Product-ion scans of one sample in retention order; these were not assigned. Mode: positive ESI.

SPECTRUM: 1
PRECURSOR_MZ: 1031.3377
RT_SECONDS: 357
58.9315		0.030
73.0265		0.030
95.0302		0.030
201.2273		0.030
271.9175		0.030
347.7746		0.030
364.1332		0.030
434.6971		0.030
453.0806		0.030
468.2251		0.030
498.7084		0.030
527.1672		0.060
695.2239		0.187
863.2675		0.089
885.2575		0.210
920.4230		0.119
971.2644		0.060
1031.3466		1.000

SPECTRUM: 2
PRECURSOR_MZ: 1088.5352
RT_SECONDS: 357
91.9579		0.400
161.8308		0.200
191.0563		0.200
241.8771		0.200
271.8480		0.200
282.9021		0.200
324.0277		0.200
325.7705		0.200
346.4105		0.200
427.4027		0.200
443.7895		0.200
488.1848		0.200
523.4822		0.200
527.1478		0.200
543.1329		0.200
566.7465		0.200
863.2799		0.400
1031.3331		1.000

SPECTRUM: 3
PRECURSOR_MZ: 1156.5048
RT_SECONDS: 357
202.0215		0.032
203.9196		0.032
234.8774		0.032
242.2488		0.032
255.1443		0.032
364.2217		0.032
371.2394		0.032
374.8604		0.032
395.3946		0.032
439.4893		0.032
477.1224		0.032
479.0614		0.032
497.9147		0.032
527.1511		0.032
609.0859		0.032
1088.3118		0.064
1088.5623		0.129
1156.5042		1.000

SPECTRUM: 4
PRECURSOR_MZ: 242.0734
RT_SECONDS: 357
58.0684		0.800
59.0373		0.200
81.0365		0.200
83.0029		0.200
84.0857		0.400
85.0913		0.400
95.0262		0.200
98.0640		0.200
98.9777		0.600
99.9799		0.200
103.1025		0.200
128.1133		0.200
129.1254		0.200
141.0531		0.200
143.9099		0.200
145.0840		0.200
196.1031		0.400
197.1101		1.000

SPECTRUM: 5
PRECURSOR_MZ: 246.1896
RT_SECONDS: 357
58.0652		0.075
59.0783		0.075
60.9915		0.075
70.0715		0.298
72.0821		1.000
84.0831		0.730
86.0729		0.075
98.0613		0.075
98.9777		0.075
100.0798		0.075
101.9655		0.075
110.0703		0.075
125.0161		0.149
129.1062		0.149
130.0918		0.576
147.1225		0.149
197.1140		0.149
242.1724		0.224

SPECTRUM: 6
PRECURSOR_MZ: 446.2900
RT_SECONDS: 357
70.0656		0.059
72.0845		0.059
105.8953		0.059
116.0501		0.059
116.8995		0.059
130.0869		0.059
152.0589		0.059
167.1316		0.059
172.8556		0.059
179.9105		0.059
180.0897		0.059
191.0526		0.118
211.1269		0.237
219.1430		0.118
315.1918		0.118
333.2018		0.354
411.2561		0.118
446.2921		1.000

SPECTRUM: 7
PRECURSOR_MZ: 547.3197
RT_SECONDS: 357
70.0656		0.011
127.0893		0.011
155.0893		0.016
209.0247		0.011
237.1468		0.011
266.1665		0.011
294.1695		0.027
311.1925		0.021
337.2054		0.021
347.1881		0.011
354.2389		0.027
365.2017		0.035
376.2061		0.021
382.2351		0.011
400.2499		0.016
446.2981		0.021
530.2926		0.016
547.3272		1.000

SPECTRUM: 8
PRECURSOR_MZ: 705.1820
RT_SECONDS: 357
86.0990		0.039
89.0554		0.039
147.8171		0.039
179.0614		0.039
207.0079		0.039
221.8978		0.039
230.7562		0.039
237.2225		0.039
286.3212		0.039
288.8929		0.039
292.2611		0.039
294.1695		0.077
314.2270		0.039
330.8867		0.039
521.1413		0.154
537.1204		0.193
547.3141		1.000
559.1013		0.218

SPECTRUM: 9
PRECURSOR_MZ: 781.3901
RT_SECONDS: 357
54.9552		1.000
164.1724		0.500
183.8909		1.000
207.0241		0.500
247.2221		0.500
263.9768		0.500
352.0653		0.500
353.8925		0.500
359.1066		0.500
375.9199		0.500
448.1199		0.500
463.7991		0.500
485.4441		0.500
485.5680		0.500
521.1573		1.000
613.1931		1.000
689.1902		1.000
705.3663		1.000

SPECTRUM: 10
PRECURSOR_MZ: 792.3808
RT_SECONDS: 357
167.1788		0.667
247.0697		0.333
261.8029		0.333
262.0008		0.333
262.2921		0.333
268.1857		0.333
274.0656		0.333
284.8060		0.333
287.2018		0.333
289.7510		0.333
314.7977		0.667
377.6959		0.333
385.1008		0.333
463.0942		0.667
527.1677		0.667
528.1490		0.667
543.1530		1.000
717.2292		0.667

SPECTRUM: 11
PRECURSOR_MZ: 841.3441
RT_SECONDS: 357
69.9939		0.400
140.8412		0.400
234.9552		0.200
239.0029		0.400
279.0695		0.200
280.7577		0.200
281.0309		0.200
287.2422		0.200
292.2851		0.200
293.1171		0.200
359.1252		0.400
505.1729		0.400
543.1367		0.400
546.0851		0.400
586.8764		0.400
673.2163		1.000
695.2134		0.800
838.8500		0.400

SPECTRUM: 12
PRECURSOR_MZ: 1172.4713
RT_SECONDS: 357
152.1508		0.667
286.3450		0.667
341.0824		0.667
343.9095		0.333
345.3914		0.333
352.7592		0.667
354.1066		0.333
354.9931		0.333
370.4521		0.667
372.1393		0.333
494.5591		0.667
767.6192		0.667
841.3267		1.000
841.4775		1.000
931.7188		0.667
932.5983		0.667
1099.9017		0.667
1168.8207		0.667

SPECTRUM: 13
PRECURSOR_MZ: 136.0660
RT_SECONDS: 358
42.0370		0.045
42.9642		0.045
45.9092		0.045
54.0030		0.045
55.0323		0.053
57.0480		0.045
60.9937		0.045
65.0384		0.159
67.0301		0.159
82.0441		0.106
89.9276		0.053
91.0559		0.053
92.0281		0.212
93.0596		0.053
94.0465		0.106
109.0128		0.106
119.0426		1.000
136.0689		0.265

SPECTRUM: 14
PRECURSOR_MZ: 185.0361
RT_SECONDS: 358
56.0514		0.102
84.0484		1.000

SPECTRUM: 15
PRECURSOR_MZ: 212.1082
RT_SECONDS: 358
45.0364		0.250
82.0670		0.500
82.9132		0.250
84.0857		0.750
88.0451		0.250
89.0501		0.250
98.0404		0.250
99.0924		0.250
100.0769		0.500
106.0197		0.250
106.9841		0.250
109.0861		0.250
109.9966		0.250
125.0066		0.250
127.0973		0.250
140.0933		0.250
155.0963		0.250
167.0807		1.000

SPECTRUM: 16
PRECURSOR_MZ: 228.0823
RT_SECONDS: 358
57.0247		0.500
70.0621		0.500
80.0439		0.500
86.1016		1.000
95.0591		0.500
102.0563		0.500
110.0762		0.500
113.0001		0.500
119.0901		0.500
140.0484		0.500
146.0165		0.500
147.1685		0.428
149.0293		0.428
149.9623		0.428
151.1504		0.428
152.0346		0.428
164.0878		0.500
210.0602		0.500

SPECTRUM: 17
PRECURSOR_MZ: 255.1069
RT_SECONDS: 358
55.0188		0.034
57.0353		0.025
69.0342		0.034
80.0527		0.034
85.0291		0.042
106.0298		0.084
115.0410		0.025
123.0596		1.000

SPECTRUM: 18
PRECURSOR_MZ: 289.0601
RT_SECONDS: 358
45.9082		0.200
71.0134		0.200
72.0845		0.400
81.1174		0.200
84.0857		0.200
106.0341		0.200
112.0237		1.000
116.0198		0.400
116.8661		0.200
123.0611		0.800
140.0201		0.800
142.0882		0.200
150.0811		0.200
158.0347		0.400
186.0316		1.000
197.0489		0.400
215.0575		0.600
243.0590		0.600

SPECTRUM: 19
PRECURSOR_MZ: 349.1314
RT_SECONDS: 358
76.0231		0.143
84.0458		0.598
116.0214		0.143
126.0569		0.143
130.0549		0.598
142.0379		1.000
144.0161		0.143
147.0867		0.215
153.0726		0.143
155.0473		0.143
157.0099		0.143
170.0365		0.491
171.0809		0.962
199.0703		0.143
203.0577		0.143
227.0544		0.143
245.0635		0.286
252.1029		0.358

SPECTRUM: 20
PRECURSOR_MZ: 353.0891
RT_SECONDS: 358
51.9349		0.117
70.0680		0.117
74.0607		0.117
76.0243		0.351
84.0471		0.234
103.0340		0.117
110.0630		0.117
112.0416		0.117
142.0346		0.234
179.0520		0.234
189.9838		0.234
207.0100		1.000
225.0217		0.234
266.1115		0.234
274.0587		0.234
282.0473		0.234
335.0642		0.585
336.0631		0.234

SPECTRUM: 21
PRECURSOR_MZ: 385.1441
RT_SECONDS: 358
88.0226		0.149
134.0323		0.680
136.0640		1.000
250.0853		0.042

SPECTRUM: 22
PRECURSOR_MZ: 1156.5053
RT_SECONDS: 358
88.0213		0.114
134.0307		0.114
136.0640		0.220
177.1951		0.023
208.1966		0.023
240.1580		0.023
244.9007		0.023
250.0786		0.046
256.0837		0.023
313.8484		0.023
314.2195		0.023
343.6724		0.023
353.0126		0.023
474.6885		0.046
645.1173		0.046
1087.1216		0.046
1152.9044		0.046
1156.5052		1.000

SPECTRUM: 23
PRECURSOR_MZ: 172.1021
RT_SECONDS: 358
58.0672		0.333
68.0521		0.667
72.0498		0.333
72.9400		0.333
73.0625		0.333
81.0718		0.333
83.0642		0.667
84.0663		0.667
85.0510		0.333
86.0063		0.333
96.0701		0.667
97.0783		0.333
98.0737		0.667
99.0713		0.333
103.9417		0.333
111.0692		0.333
112.9163		0.333
124.0921		1.000

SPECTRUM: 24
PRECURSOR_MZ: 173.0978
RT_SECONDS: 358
41.0415		0.066
43.9163		0.066
54.0194		0.066
55.0396		0.066
56.0514		0.131
58.0683		0.197
66.0373		0.066
67.0438		0.066
69.0353		0.066
70.0667		1.000
81.0288		0.066
82.0694		0.197
84.0817		0.197
95.0603		0.131
98.0597		0.131
100.0810		0.131
110.0068		0.131
116.0727		0.131

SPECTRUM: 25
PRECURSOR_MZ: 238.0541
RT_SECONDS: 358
58.0662		0.250
59.0513		0.250
70.0632		0.250
73.0301		0.500
84.0431		0.250
95.0590		0.250
109.0478		0.250
111.0751		0.250
113.0747		0.250
120.1105		0.250
125.0725		0.250
126.0599		1.000
130.0403		0.250
134.0761		0.250
148.0989		0.250
150.0620		0.500
155.8689		0.500
195.0121		0.500

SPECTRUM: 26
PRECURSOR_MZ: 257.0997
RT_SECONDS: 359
42.0378		0.025
44.0487		0.063
70.0667		0.025
85.0782		1.000
86.0624		0.025
98.9832		0.025
103.0895		0.063
110.0731		0.025
123.0579		0.025
125.0049		0.557
133.1112		0.025
183.0607		0.025
199.0442		0.025
213.1428		0.025

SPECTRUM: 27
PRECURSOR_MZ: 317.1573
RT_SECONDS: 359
42.9973		0.132
44.0487		0.264
70.0679		1.000
85.0770		0.264
91.0558		0.132
100.1176		0.132
103.0881		0.264
109.9611		0.132
116.0757		0.264
119.0884		0.132
125.0002		0.264
127.0892		0.264
145.0601		0.264
147.0933		0.396
155.0926		0.396
182.0372		0.264
185.0263		0.396
202.0874		0.264

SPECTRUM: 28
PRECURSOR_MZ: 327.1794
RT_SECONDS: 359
60.0425		0.050
70.0679		0.361
85.0316		0.050
95.0507		0.050
98.9846		1.000
116.0742		0.150
121.0333		0.050
127.0876		0.150
130.9779		0.050
144.0632		0.050
147.0797		0.050
155.0821		0.150
167.0351		0.150
173.0994		0.150
179.0329		0.100
197.0526		0.100
233.0415		0.100
274.1095		0.150

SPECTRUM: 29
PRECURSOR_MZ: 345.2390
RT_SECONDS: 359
44.0496		0.200
55.0239		0.200
70.0667		0.800
72.0820		0.400
86.0598		0.400
98.9874		0.400
100.0571		0.400
112.0965		0.400
115.0876		0.400
116.0757		0.400
158.0945		0.800
175.1319		0.800
177.0284		0.800
191.0524		0.400
215.1253		0.400
232.1521		1.000
271.1879		0.400
327.2051		0.400

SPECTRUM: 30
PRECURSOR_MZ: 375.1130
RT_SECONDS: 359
60.9168		0.048
72.0832		0.095
84.0843		0.095
86.1054		0.095
112.0935		0.048
116.0666		0.048
120.0751		0.048
125.0159		0.048
129.1060		0.095
130.0547		0.048
136.0737		0.048
173.9992		0.095
191.0465		0.190
207.0198		1.000
216.0848		0.095
220.0091		0.095
262.1529		0.095
345.1273		0.095

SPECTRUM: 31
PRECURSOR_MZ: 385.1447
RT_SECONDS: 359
88.0225		0.230
97.0298		0.057
134.0305		1.000
136.0655		0.887
250.0850		0.030

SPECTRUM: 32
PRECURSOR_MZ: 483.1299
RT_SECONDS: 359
88.0238		0.114
94.0436		0.114
97.0022		0.114
97.9151		0.114
99.0321		0.114
130.0515		0.114
134.0338		0.938
136.0638		1.000
137.0393		0.114
147.0797		0.567
182.0941		0.114
207.1634		0.114
225.9563		0.114
238.1170		0.114
250.0805		0.114
292.8280		0.227
337.1095		0.227
483.1332		0.687

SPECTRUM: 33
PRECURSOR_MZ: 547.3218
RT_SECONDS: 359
70.0667		0.011
127.0892		0.011
155.0908		0.007
225.1100		0.007
237.1400		0.011
294.1642		0.025
311.1996		0.024
354.2331		0.011
365.2065		0.020
376.2192		0.007
382.2292		0.015
393.2289		0.007
399.2575		0.007
400.2409		0.021
473.2835		0.007
483.1270		0.011
530.2886		0.035
547.3199		1.000

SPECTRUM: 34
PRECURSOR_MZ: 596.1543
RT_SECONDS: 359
63.9728		0.030
79.0548		0.030
81.0250		0.030
113.0956		0.030
126.0583		0.030
130.0259		0.030
191.0465		0.061
200.0487		0.061
232.9772		0.030
234.1026		0.030
255.8001		0.030
275.0923		0.061
311.1996		0.061
359.0981		0.061
376.2192		0.061
428.0972		0.207
530.2757		0.061
547.3232		1.000

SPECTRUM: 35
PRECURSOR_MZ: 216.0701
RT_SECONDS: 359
44.0505		1.000
58.0737		0.101
62.0607		0.202
67.0127		0.101
70.0679		0.202
98.9902		0.202
111.0573		0.101
114.0541		0.101
126.0614		0.101
128.9640		0.101
136.9176		0.087
137.1232		0.087
138.0447		0.087
138.9510		0.101
146.0180		0.087
147.1905		0.087
160.2025		0.101
198.0916		0.101

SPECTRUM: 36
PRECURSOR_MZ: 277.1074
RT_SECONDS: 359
58.0737		0.040
68.0266		0.040
70.0667		0.040
71.0619		0.121
74.0606		0.040
76.0402		0.081
81.0338		0.040
84.0482		0.040
86.8647		0.040
88.9850		0.040
98.0013		0.040
99.0587		1.000
101.1255		0.040
102.0406		0.040
110.0746		0.040
113.9866		0.040
165.0702		0.081
209.0021		0.081

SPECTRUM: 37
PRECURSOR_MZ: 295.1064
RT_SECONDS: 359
56.0493		0.800
73.8950		0.200
84.0405		0.200
85.0795		0.200
88.0410		0.600
90.0408		0.200
98.0653		0.200
101.0718		0.200
116.0727		0.200
121.9178		0.200
132.0545		0.200
134.0305		1.000
140.0715		0.200
159.1796		0.200
160.0496		0.600
161.9666		0.200
164.1884		0.200
174.0529		0.200

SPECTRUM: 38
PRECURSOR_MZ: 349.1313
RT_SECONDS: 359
44.0515		0.065
56.0493		0.065
58.9973		0.065
76.0230		0.098
84.0457		0.479
116.0197		0.098
130.0531		0.492
142.0344		0.872
162.0328		0.098
170.0308		0.878
171.0807		1.000
191.0446		0.098
199.0660		0.130
227.0562		0.098
245.0764		0.098
252.1048		0.130
291.0822		0.098
349.1308		0.130

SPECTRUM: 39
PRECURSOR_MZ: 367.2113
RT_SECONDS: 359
70.0667		0.675
83.0604		0.337
127.0908		0.337
154.9788		0.506
155.0943		0.337
165.9959		0.337
166.9969		0.337
168.0064		0.843
171.0880		0.337
176.1488		0.675
178.9916		0.337
181.9917		1.000
196.0241		0.337
213.1243		0.506
235.0583		0.506
244.1576		0.506
262.0687		0.843
277.0818		0.506

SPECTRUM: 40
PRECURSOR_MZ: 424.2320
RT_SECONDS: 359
84.0521		0.500
85.9633		0.500
109.1021		0.500
110.9374		0.500
120.0397		0.500
165.1225		0.500
171.9568		0.500
174.8827		0.500
179.0461		0.500
191.0504		0.500
192.2450		0.500
213.1059		0.500
217.0631		0.500
233.9564		0.500
240.7505		0.500
293.1648		1.000
298.0141		0.500
303.0769		0.500

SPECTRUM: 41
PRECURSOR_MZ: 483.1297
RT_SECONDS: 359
55.0333		0.334
77.8709		0.334
105.0638		0.334
107.0436		0.334
130.0467		0.334
147.0813		0.667
154.8791		0.334
182.0846		0.667
184.1290		0.334
199.1196		0.334
203.2257		0.334
272.8684		0.334
298.9635		0.334
309.1156		0.334
337.1043		1.000
367.1940		0.334
414.1220		0.334
450.0611		0.334

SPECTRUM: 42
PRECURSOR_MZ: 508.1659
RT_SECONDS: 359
75.9850		0.200
113.9866		0.200
130.0483		0.200
132.8308		0.200
132.9621		0.200
150.8118		0.200
157.9461		0.200
164.0192		0.200
178.1803		0.200
191.0485		0.200
195.0003		0.200
214.1740		0.200
218.0332		0.200
220.2092		0.200
223.9602		0.200
284.2770		0.400
353.0940		0.400
362.0871		1.000

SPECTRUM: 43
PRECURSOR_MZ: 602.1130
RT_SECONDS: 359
131.1147		0.129
134.8763		0.129
136.0671		0.388
140.0931		0.129
141.1364		0.129
156.0163		0.129
195.1201		0.129
203.1376		0.129
204.0881		0.259
207.0178		0.129
212.9664		0.129
213.1284		0.129
214.1493		0.129
223.0840		0.129
232.0921		0.259
348.0812		0.259
428.0536		1.000
524.0771		0.517

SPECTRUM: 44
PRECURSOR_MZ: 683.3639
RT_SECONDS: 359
136.0638		0.139
144.9975		0.139
160.1936		0.139
171.0843		0.139
172.8887		0.278
188.0475		0.139
191.0426		0.139
221.1090		0.139
267.1254		0.278
366.1902		0.417
428.0420		0.278
437.2440		0.278
515.1712		0.278
519.0829		0.278
525.6515		0.278
536.3024		0.417
537.1588		0.278
683.3539		1.000

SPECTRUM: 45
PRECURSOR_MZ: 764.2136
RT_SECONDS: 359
141.0663		0.500
152.9212		0.500
154.9211		0.500
166.1662		0.500
171.0862		0.500
191.0562		0.500
203.8252		0.500
230.7538		0.500
237.8590		0.500
245.9991		0.500
247.9095		0.500
267.1116		0.500
284.9907		0.500
359.0768		0.500
365.2979		0.500
383.0346		0.500
412.8503		0.500
596.1452		1.000

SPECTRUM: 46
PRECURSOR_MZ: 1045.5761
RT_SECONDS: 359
78.0558		0.169
120.9699		0.169
181.0885		0.169
191.1806		0.169
281.9148		0.169
290.1814		0.169
295.0471		0.169
366.7498		0.169
368.0374		0.169
371.6726		0.169
398.8672		0.169
416.0977		0.169
596.1486		0.337
631.3269		0.337
764.4014		0.337
773.9546		0.337
980.1579		0.337
1045.5803		1.000

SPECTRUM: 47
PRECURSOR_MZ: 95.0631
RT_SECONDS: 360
40.0589		0.286
41.0406		0.667
43.9387		0.286
45.9777		0.286
47.9219		0.286
48.9724		0.286
50.8950		0.286
51.9937		0.286
54.0350		1.000
55.0427		0.286
56.9260		0.333
58.0063		0.333
59.0794		0.286
60.9783		0.286
63.0902		0.286
67.0427		0.667
68.0510		0.667
79.0449		0.333

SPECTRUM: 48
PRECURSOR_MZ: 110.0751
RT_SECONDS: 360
42.0352		0.025
43.0434		0.025
45.0637		0.025
49.0590		0.087
54.0340		0.078
55.0427		0.025
56.0504		1.000
66.0339		0.196
69.0470		0.025
81.0465		0.426
82.0542		0.305
83.0617		0.875
93.0446		0.369
110.0732		0.174

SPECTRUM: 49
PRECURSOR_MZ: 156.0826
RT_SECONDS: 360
56.0504		0.083
68.0510		0.032
81.0465		0.081
82.0555		0.175
83.0630		0.680
93.0474		0.404
95.0618		0.070
110.0747		1.000

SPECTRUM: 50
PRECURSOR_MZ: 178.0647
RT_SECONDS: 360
56.0493		0.099
66.0339		0.022
68.0499		0.031
81.0465		0.099
82.0555		0.134
83.0630		0.379
93.0460		0.240
95.0631		0.056
110.0747		1.000

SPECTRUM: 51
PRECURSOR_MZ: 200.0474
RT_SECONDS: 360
54.9865		0.073
70.0656		0.092
71.9509		0.055
98.0974		0.037
98.9791		1.000

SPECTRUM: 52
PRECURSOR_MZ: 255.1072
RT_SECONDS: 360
43.0204		0.021
57.0353		0.052
69.0365		0.021
71.0122		0.042
73.0314		0.042
78.0397		0.021
80.0526		0.031
85.0317		0.021
87.0483		0.021
97.0299		0.021
98.9805		0.031
106.0312		0.064
123.0580		1.000
133.0497		0.021
219.1637		0.021

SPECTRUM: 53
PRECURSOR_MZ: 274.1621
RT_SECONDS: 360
70.0667		1.000
71.0513		0.132
72.0534		0.088
100.0403		0.088
112.0980		0.088
113.0748		0.088
114.1008		0.088
116.0773		0.088
123.0595		0.413
128.0846		0.088
130.1013		0.088
143.0631		0.088
158.0947		0.177
170.0053		0.088
175.1246		0.177
180.9903		0.088
215.1152		0.088
257.1665		0.088

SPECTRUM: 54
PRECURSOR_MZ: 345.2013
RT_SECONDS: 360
61.0409		0.250
70.0656		0.500
71.0264		0.250
72.0844		0.500
80.0753		0.250
85.0680		0.250
98.9875		0.500
112.0891		0.500
113.0763		0.500
116.0773		0.500
130.9362		0.500
152.0831		0.500
158.0964		0.750
173.1014		0.750
175.1171		0.500
177.0342		0.750
191.0409		1.000
215.1172		0.500

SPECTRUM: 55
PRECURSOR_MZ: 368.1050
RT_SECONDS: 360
43.0499		0.067
113.1480		0.067
127.8350		0.067
147.8341		0.067
149.0223		0.067
154.9754		0.067
161.0701		0.067
168.0120		0.134
169.0154		0.067
171.8316		0.067
173.0238		0.067
174.9089		0.067
178.0566		0.067
181.9938		0.134
191.0389		0.202
200.0489		1.000
201.0082		0.134
345.1015		0.134

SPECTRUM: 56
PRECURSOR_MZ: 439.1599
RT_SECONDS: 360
63.9133		0.053
84.9345		0.053
90.0808		0.053
98.0626		0.053
102.1401		0.053
109.1316		0.053
113.8937		0.053
151.0882		0.053
176.8528		0.053
185.8571		0.053
191.0428		0.053
194.1928		0.053
197.9316		0.053
206.0304		0.053
241.0648		0.053
251.1197		0.053
255.7104		0.053
439.1625		1.000

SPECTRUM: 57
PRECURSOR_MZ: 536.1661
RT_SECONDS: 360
147.0695		0.114
149.1802		0.038
160.8330		0.038
191.0467		0.359
200.0449		0.945
207.0301		0.076
281.0615		0.764
326.9741		0.076
341.0277		0.190
359.1064		0.114
368.1051		1.000
381.0846		0.114
390.0864		0.400
408.2433		0.076
415.0524		0.152
439.1655		0.076
503.1248		0.114
530.1500		0.076

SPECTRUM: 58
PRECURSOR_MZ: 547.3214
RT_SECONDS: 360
70.0644		0.009
155.0857		0.014
172.1117		0.014
191.0545		0.009
200.0469		0.009
237.1445		0.009
269.1715		0.019
277.1429		0.009
293.1795		0.009
294.1669		0.032
311.1949		0.024
347.2142		0.009
354.2546		0.009
365.2015		0.019
382.2405		0.014
400.2469		0.028
530.2859		0.019
547.3171		1.000

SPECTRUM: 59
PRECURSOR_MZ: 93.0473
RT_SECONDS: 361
40.0207		0.857
40.9821		0.857
42.0598		0.857
42.9098		0.857
43.0591		0.857
44.9129		0.857
48.9075		0.857
49.0098		0.857
52.0281		0.857
57.0395		0.857
57.9078		0.857
60.9553		0.857
62.0796		0.857
63.9291		0.857
66.0407		1.000
70.0691		1.000
74.9729		1.000
77.0435		1.000

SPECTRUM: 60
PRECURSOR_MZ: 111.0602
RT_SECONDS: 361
54.0381		0.032
55.0427		0.032
56.0525		0.054
57.0544		0.022
67.0358		0.032
81.0465		0.263
82.0555		1.000
83.0617		0.156
84.0689		0.054
93.0501		0.022
94.0519		0.022

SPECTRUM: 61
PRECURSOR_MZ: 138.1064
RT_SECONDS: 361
43.0443		0.333
57.0491		0.333
59.0610		0.333
62.0198		0.333
65.0441		0.333
67.0323		0.333
68.0591		0.333
69.0482		0.333
77.0361		0.333
81.0440		0.667
82.0542		1.000
83.0617		0.667
84.0573		0.333
84.9462		0.333
93.0474		0.333
93.9837		0.333
95.0645		1.000
96.0330		0.333

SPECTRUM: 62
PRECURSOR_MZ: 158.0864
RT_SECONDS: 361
41.0406		0.111
56.0514		0.167
57.0544		0.111
60.0545		0.111
66.0350		0.111
68.0406		0.111
70.0691		0.111
72.0833		0.167
81.0465		0.167
82.0517		0.277
83.0617		0.631
84.0625		0.222
85.0615		0.222
93.0474		0.651
95.0536		0.222
110.0762		1.000
111.0826		0.167
112.0802		0.468

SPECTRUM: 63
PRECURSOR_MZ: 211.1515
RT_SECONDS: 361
43.9443		0.188
58.0673		0.375
67.0577		0.188
70.0656		0.188
72.0821		0.188
79.0561		0.188
81.0377		0.188
82.0555		0.188
83.0630		0.375
84.0818		0.750
91.0559		0.188
96.0840		0.375
98.0974		0.188
110.0998		0.375
119.0073		0.375
124.1188		0.375
152.1368		1.000
167.1588		0.375

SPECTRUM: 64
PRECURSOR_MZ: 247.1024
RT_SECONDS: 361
44.0506		1.000
56.0367		0.250
61.0464		0.250
66.9553		0.250
70.0667		0.250
71.0691		0.250
72.0809		0.750
73.9192		0.250
74.0243		0.500
84.0831		0.500
86.0677		1.000
88.0397		0.750
95.0960		0.250
118.0938		0.250
124.1266		0.500
130.0548		0.500
132.0207		0.500
136.0688		1.000

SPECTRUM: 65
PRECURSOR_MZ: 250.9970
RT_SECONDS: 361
55.9200		0.061
59.0513		0.244
69.9644		0.061
85.9934		0.061
102.8543		0.061
122.0669		0.061
123.0455		0.061
133.1551		0.061
136.0705		0.061
144.0481		0.061
148.0478		0.061
154.0269		0.061
157.9463		0.061
164.0913		0.061
196.9699		0.602
223.9835		1.000
230.0202		0.122
250.9972		0.122

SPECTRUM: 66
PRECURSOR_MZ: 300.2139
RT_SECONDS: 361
70.0667		1.000
73.0326		0.333
88.0872		0.333
89.0647		0.333
97.0341		0.333
99.0588		0.333
103.1153		0.333
104.1267		0.333
112.0817		0.333
113.9942		0.333
115.0530		0.333
116.0698		0.333
122.9380		0.333
124.0624		0.333
203.1518		1.000
213.1348		0.667
223.9751		0.667
300.2165		1.000

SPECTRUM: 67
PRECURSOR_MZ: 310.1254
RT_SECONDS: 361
69.0354		0.165
70.0679		0.492
98.0584		0.247
101.0620		0.165
112.0415		0.247
121.0303		1.000
126.0568		0.247
130.0580		0.247
150.0569		0.247
151.0433		0.247
167.1152		0.247
172.0712		0.247
179.0387		0.247
180.0726		0.329
197.0528		0.247
198.0819		0.329
209.0490		0.247
213.1368		0.523

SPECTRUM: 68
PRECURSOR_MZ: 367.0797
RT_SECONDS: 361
70.0715		0.235
116.0728		0.157
127.0909		0.235
154.9807		0.313
155.0839		0.235
166.0052		0.157
168.0175		0.470
176.1489		0.235
181.9938		1.000
182.9886		0.157
196.0184		0.392
197.9850		0.235
213.1327		0.313
233.0396		0.157
244.1688		0.392
250.0741		0.235
277.0797		0.313
323.0925		0.313

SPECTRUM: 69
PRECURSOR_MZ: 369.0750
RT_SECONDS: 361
58.0319		0.333
70.0691		0.333
81.0465		0.333
84.0805		0.333
105.0033		0.333
114.0798		0.333
127.0845		0.333
130.8896		0.333
170.0090		1.000
181.9843		0.667
183.9957		1.000
198.0186		0.667
200.0469		1.000
201.0520		1.000
214.0796		0.667
252.0716		0.667
262.0508		0.667
279.0811		1.000

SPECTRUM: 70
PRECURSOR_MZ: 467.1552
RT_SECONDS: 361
203.0577		0.015
264.9457		0.008
287.0802		0.037
335.1207		0.030
449.1437		0.019
467.1524		1.000

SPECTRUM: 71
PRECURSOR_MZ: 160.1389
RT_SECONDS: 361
43.0195		0.114
44.0506		0.036
45.0599		0.053
55.0574		1.000
58.0684		0.089
59.0513		0.339
60.0828		0.577
83.0515		0.434
100.0784		0.045
101.0635		0.423

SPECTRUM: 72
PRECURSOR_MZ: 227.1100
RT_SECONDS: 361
53.0407		0.239
55.0563		0.812
57.0693		0.120
59.0503		0.479
60.0807		0.781
70.0680		0.239
81.9894		0.120
83.0502		0.359
84.0509		0.120
85.0006		0.120
96.0840		0.479
97.0535		0.120
98.0070		0.120
98.9708		0.120
101.0635		1.000
120.0568		0.239
124.0077		0.239
160.1405		0.239

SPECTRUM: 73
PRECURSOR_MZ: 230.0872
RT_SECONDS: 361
43.0222		0.021
56.0493		0.041
57.8918		0.021
58.0662		1.000
59.0827		0.021
70.0656		0.111
71.0679		0.021
78.0249		0.021
81.0365		0.021
84.0497		0.062
85.0291		0.021
86.0651		0.021
97.0424		0.021
98.0975		0.021
98.9791		0.021
100.0770		0.021
128.0068		0.041
150.0587		0.041

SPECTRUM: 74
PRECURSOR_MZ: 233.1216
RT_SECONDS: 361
55.0574		0.197
56.0546		0.099
57.0555		0.197
58.0662		0.197
71.0703		0.099
72.0845		1.000
72.9630		0.099
73.8975		0.099
85.0589		0.099
86.9094		0.197
96.9732		0.099
99.0463		0.099
114.9039		0.099
116.0698		0.099
128.0767		0.099
132.0176		0.099
138.0499		0.099
141.9559		0.099

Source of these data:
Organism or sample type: Homo sapiens
Mass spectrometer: ABI Sciex 6600 TripleTOF
Material: breast cancer cells
Genotype: YEATS7 knockdown
Strain: MCF-7
Sample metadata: sample source: MCF-7 cell; chromatography: Reversed phase; ACQUITY UPLC BEH Amide (100 x 2.1mm,1.7um)
Title: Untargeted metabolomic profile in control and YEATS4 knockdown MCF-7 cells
